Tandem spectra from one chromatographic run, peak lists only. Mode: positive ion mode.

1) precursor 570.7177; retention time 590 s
284.814   95 | 570.717   999

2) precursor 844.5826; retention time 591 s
117.091   5 | 284.814   5 | 389.251   7 | 782.194   7 | 783.192   6 | 844.583   999

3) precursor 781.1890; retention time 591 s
207.041   14 | 223.064   20 | 224.061   14 | 281.050   49 | 282.048   13 | 299.062   17 | 341.018   14 | 343.014   23 | 355.070   60 | 356.071   52 | 357.070   47 | 358.069   17 | 371.097   14 | 372.101   13 | 373.099   18 | 430.087   20 | 431.086   12 | 781.189   999

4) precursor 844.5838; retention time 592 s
563.373   6 | 844.584   999

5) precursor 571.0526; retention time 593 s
568.565   39 | 571.052   999

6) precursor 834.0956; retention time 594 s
115.075   414 | 117.089   739 | 157.121   290 | 175.131   623 | 186.124   419 | 233.175   382 | 331.206   308 | 389.250   578 | 447.291   846 | 503.321   268 | 505.335   999 | 506.340   313 | 563.377   786 | 621.421   612 | 679.459   599 | 680.470   326 | 737.503   513 | 795.550   381

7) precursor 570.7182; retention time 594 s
115.965   27 | 117.958   29 | 174.072   39 | 389.250   25 | 570.718   999

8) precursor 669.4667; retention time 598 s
190.899   20 | 284.805   19 | 669.466   999

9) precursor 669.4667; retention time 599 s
190.901   27 | 284.813   21 | 341.010   15 | 669.466   999

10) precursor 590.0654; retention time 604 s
174.069   50 | 590.061   999

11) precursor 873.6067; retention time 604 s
190.901   11 | 273.181   8 | 447.287   10 | 621.399   10 | 679.456   8 | 873.604   999

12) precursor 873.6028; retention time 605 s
99.078   7 | 190.899   13 | 191.902   9 | 873.605   999

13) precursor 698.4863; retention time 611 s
190.900   52 | 246.937   30 | 695.439   27 | 698.488   999

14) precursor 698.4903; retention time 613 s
190.899   22 | 698.488   999

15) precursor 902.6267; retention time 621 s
115.073   12 | 157.099   13 | 679.473   10 | 902.624   999

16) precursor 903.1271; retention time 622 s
186.125   8 | 737.491   11 | 795.549   9 | 903.128   999

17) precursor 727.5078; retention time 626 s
108.081   33 | 117.089   41 | 117.962   31 | 166.124   32 | 679.464   37 | 727.509   999

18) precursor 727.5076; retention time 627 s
87.042   33 | 108.083   33 | 115.962   34 | 117.089   38 | 727.508   999

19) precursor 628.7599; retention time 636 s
99.079   13 | 117.957   10 | 155.051   10 | 174.067   10 | 189.001   11 | 223.066   16 | 232.115   22 | 233.109   21 | 249.052   11 | 266.995   22 | 290.153   11 | 355.069   20 | 409.265   11 | 438.291   15 | 438.791   12 | 584.579   13 | 621.409   13 | 628.759   999

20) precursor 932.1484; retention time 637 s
930.636   45 | 932.149   999

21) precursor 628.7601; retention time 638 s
115.962   10 | 117.957   12 | 174.069   17 | 203.092   19 | 204.089   9 | 232.112   23 | 233.108   10 | 247.044   15 | 261.133   9 | 300.061   9 | 307.104   17 | 355.078   9 | 447.300   9 | 563.373   14 | 621.416   17 | 628.759   999

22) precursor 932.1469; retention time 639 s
117.954   25 | 930.623   35 | 932.151   999

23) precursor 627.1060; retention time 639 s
174.071   27 | 203.091   42 | 232.113   32 | 355.069   30 | 356.069   21 | 395.968   23 | 416.973   22 | 477.994   30 | 478.987   26 | 479.991   35 | 496.833   21 | 540.015   25 | 541.009   35 | 542.010   112 | 560.029   38 | 623.027   37 | 624.034   999 | 625.039   165

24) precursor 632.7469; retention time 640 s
117.957   22 | 119.952   22 | 174.069   41 | 249.061   24 | 254.855   34 | 268.875   26 | 481.220   23 | 597.311   31 | 621.430   36 | 628.762   37 | 629.094   341 | 629.429   999 | 629.761   489 | 630.096   150 | 630.430   37 | 630.768   38

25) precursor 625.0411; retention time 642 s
393.970   24 | 455.987   22 | 475.994   25 | 477.989   45 | 540.006   116 | 558.017   36 | 622.029   999 | 623.032   180

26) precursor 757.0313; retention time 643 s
115.962   68 | 351.224   88 | 409.271   116 | 409.769   58 | 447.297   83 | 496.324   68 | 525.369   58 | 584.881   65 | 757.036   999

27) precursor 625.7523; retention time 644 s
331.953   23 | 393.971   37 | 413.975   27 | 415.974   22 | 455.989   28 | 456.986   21 | 475.991   38 | 477.988   55 | 478.992   32 | 540.006   111 | 541.009   86 | 558.016   42 | 559.021   41 | 622.029   645 | 623.032   999 | 624.033   185

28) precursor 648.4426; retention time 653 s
115.963   20 | 117.090   15 | 117.958   13 | 119.953   9 | 174.072   11 | 175.070   8 | 233.114   10 | 305.090   8 | 337.103   30 | 338.111   13 | 438.283   10 | 447.289   10 | 467.804   9 | 496.331   12 | 505.335   22 | 525.358   8 | 621.419   9 | 648.441   999

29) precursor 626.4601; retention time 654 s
456.993   22 | 476.997   27 | 478.991   44 | 540.005   37 | 541.010   124 | 542.010   21 | 559.019   35 | 622.023   39 | 623.032   999 | 624.034   305

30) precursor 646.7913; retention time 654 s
117.958   478 | 158.984   478 | 174.070   473 | 203.089   556 | 207.103   453 | 232.112   999 | 261.135   546 | 337.100   950 | 389.250   463 | 409.262   560 | 438.287   819 | 438.788   473 | 447.286   570 | 496.327   458 | 496.832   497 | 505.328   580 | 583.892   429 | 619.406   385

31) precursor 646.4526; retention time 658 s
115.962   543 | 117.091   751 | 117.959   618 | 119.954   560 | 155.078   578 | 174.071   999 | 232.113   537 | 249.060   485 | 337.099   445 | 380.243   930 | 409.262   479 | 447.295   566 | 448.296   514 | 467.310   473 | 505.342   762 | 525.353   629 | 603.414   456 | 643.117   716

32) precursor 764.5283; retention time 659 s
759.647   45 | 764.526   999

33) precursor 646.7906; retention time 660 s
117.091   674 | 117.960   757 | 232.109   636 | 261.136   696 | 331.208   598 | 337.104   999 | 380.237   590 | 389.255   605 | 409.270   620 | 447.302   704 | 525.349   651 | 563.381   726

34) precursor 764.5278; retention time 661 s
117.958   33 | 764.526   999

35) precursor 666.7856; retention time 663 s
115.963   75 | 117.956   69 | 648.108   74 | 666.781   999

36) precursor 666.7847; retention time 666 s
117.957   80 | 447.295   72 | 666.785   999

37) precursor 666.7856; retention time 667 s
115.963   58 | 117.960   83 | 365.132   59 | 563.375   53 | 584.555   52 | 666.781   999

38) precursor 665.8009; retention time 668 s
389.252   881 | 438.295   881 | 496.331   999

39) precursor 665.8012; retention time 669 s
115.963   697 | 389.249   676 | 447.292   697 | 467.302   999 | 496.825   747 | 564.391   546 | 634.537   755 | 663.458   676

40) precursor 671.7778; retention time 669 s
447.301   22 | 667.440   22 | 667.792   181 | 668.125   999 | 668.458   970 | 668.793   492 | 669.132   127 | 669.462   64

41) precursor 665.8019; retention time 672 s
117.090   636 | 175.131   590 | 186.123   596 | 313.197   556 | 380.249   534 | 389.250   465 | 438.288   732 | 447.295   579 | 467.306   902 | 505.332   999 | 559.524   715 | 621.405   613 | 662.465   551 | 662.536   505 | 663.130   585 | 663.454   829

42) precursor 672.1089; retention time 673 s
203.091   40 | 667.456   36 | 667.790   85 | 668.128   216 | 668.461   938 | 668.789   999 | 668.984   41 | 669.126   430 | 669.464   73 | 669.802   59 | 670.420   32 | 672.114   216

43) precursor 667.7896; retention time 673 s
666.800   5 | 667.116   11 | 667.301   6 | 667.454   911 | 667.589   7 | 667.679   6 | 667.789   999 | 667.927   6 | 668.124   669

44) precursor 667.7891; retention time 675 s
667.454   915 | 667.539   7 | 667.789   999 | 667.932   5 | 668.123   617

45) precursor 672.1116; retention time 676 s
231.108   26 | 337.104   27 | 663.710   33 | 667.457   30 | 667.782   35 | 668.123   301 | 668.456   954 | 668.792   999 | 669.128   441 | 669.462   113 | 669.794   29 | 672.119   117

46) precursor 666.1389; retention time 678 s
90.976   447 | 273.190   464 | 342.221   442 | 409.269   557 | 438.795   491 | 439.207   411 | 447.298   699 | 467.322   447 | 467.809   561 | 495.268   999 | 496.269   438 | 525.357   685 | 551.325   416 | 608.386   385 | 621.418   530 | 663.442   822

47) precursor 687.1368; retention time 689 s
685.439   23 | 687.136   999

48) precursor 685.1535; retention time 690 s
129.985   968 | 226.946   615 | 438.281   661 | 496.335   753 | 563.376   999 | 662.443   668 | 681.860   715

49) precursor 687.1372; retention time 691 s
685.439   13 | 687.137   999

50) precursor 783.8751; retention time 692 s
226.951   22 | 686.800   30 | 687.139   35 | 781.185   39 | 782.190   24 | 783.874   999

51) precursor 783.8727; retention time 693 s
158.963   33 | 686.794   52 | 687.811   28 | 781.183   57 | 782.185   98 | 783.875   999

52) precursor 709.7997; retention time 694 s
226.951   65 | 686.804   727 | 687.078   33 | 687.136   999 | 687.472   552 | 687.803   201 | 688.143   134 | 688.468   50 | 706.147   56 | 706.480   85 | 706.818   35 | 707.163   135 | 708.171   72

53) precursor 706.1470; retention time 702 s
129.986   52 | 132.986   21 | 158.963   55 | 216.920   26 | 226.952   61 | 365.137   35 | 686.802   209 | 687.137   203 | 687.470   164 | 687.795   24 | 688.146   40 | 706.148   999

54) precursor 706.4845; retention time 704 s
90.975   28 | 129.985   20 | 132.984   27 | 158.962   41 | 226.951   73 | 686.803   202 | 687.133   104 | 687.475   65 | 687.800   41 | 688.146   32 | 706.483   999

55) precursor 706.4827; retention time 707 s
90.975   9 | 129.988   10 | 158.960   9 | 197.973   7 | 226.949   15 | 365.142   7 | 409.266   8 | 686.795   21 | 687.134   45 | 687.465   26 | 687.799   18 | 706.484   999

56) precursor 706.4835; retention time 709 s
90.974   5 | 129.987   9 | 158.961   14 | 226.951   20 | 270.969   5 | 294.938   6 | 365.137   6 | 467.305   6 | 505.342   7 | 686.800   16 | 687.139   24 | 687.793   9 | 703.457   5 | 706.483   999

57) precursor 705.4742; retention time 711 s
129.987   277 | 158.964   307 | 226.949   999 | 334.977   134 | 341.019   129 | 355.070   186 | 356.072   179 | 365.134   202 | 409.257   133 | 496.328   136 | 563.390   149 | 686.787   156 | 687.140   200 | 691.324   133 | 701.599   186 | 705.479   774

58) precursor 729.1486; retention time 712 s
158.967   83 | 226.951   126 | 265.959   52 | 705.467   52 | 706.148   999 | 706.483   991 | 706.820   819 | 707.148   270 | 707.491   204 | 707.811   49 | 725.484   75 | 725.818   55 | 726.170   64

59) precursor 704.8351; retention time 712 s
90.977   137 | 129.985   188 | 158.962   594 | 223.061   130 | 226.950   999 | 265.961   174 | 365.133   164 | 438.282   213 | 686.802   213 | 701.778   193

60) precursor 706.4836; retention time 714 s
226.950   6 | 706.483   999

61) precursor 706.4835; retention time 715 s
226.948   8 | 706.483   999

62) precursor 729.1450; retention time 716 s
129.987   56 | 132.984   47 | 158.961   61 | 226.950   83 | 685.441   119 | 686.433   59 | 706.148   837 | 706.487   999 | 706.577   48 | 706.816   657 | 707.151   409 | 707.498   142 | 725.488   95 | 725.828   102 | 726.159   47 | 726.474   38

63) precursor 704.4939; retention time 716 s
129.985   189 | 158.964   214 | 216.922   183 | 226.951   999 | 265.957   174 | 341.022   147 | 438.286   212 | 467.813   147 | 505.324   195 | 525.350   162 | 700.820   162 | 701.147   153

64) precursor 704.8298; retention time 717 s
90.975   391 | 158.962   441 | 216.923   242 | 226.950   999 | 265.962   599 | 362.922   237 | 389.259   356 | 447.284   257 | 458.307   222 | 467.305   254 | 496.830   222 | 554.365   266

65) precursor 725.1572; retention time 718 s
82.944   46 | 129.988   66 | 158.963   103 | 216.919   118 | 226.950   102 | 398.831   54 | 685.431   75 | 706.150   999 | 706.484   732 | 706.637   47 | 706.817   751 | 707.151   142 | 707.487   138 | 725.159   472

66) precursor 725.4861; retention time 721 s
216.920   57 | 226.949   182 | 398.829   44 | 706.150   999 | 706.259   49 | 706.390   55 | 706.480   931 | 706.823   361 | 707.152   182 | 707.484   166 | 725.495   572

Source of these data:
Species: Homo sapiens
Instrument: maXis
Clinical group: pregnant
Treatment: after probiotic supplement
Material: vaginal swab
Method: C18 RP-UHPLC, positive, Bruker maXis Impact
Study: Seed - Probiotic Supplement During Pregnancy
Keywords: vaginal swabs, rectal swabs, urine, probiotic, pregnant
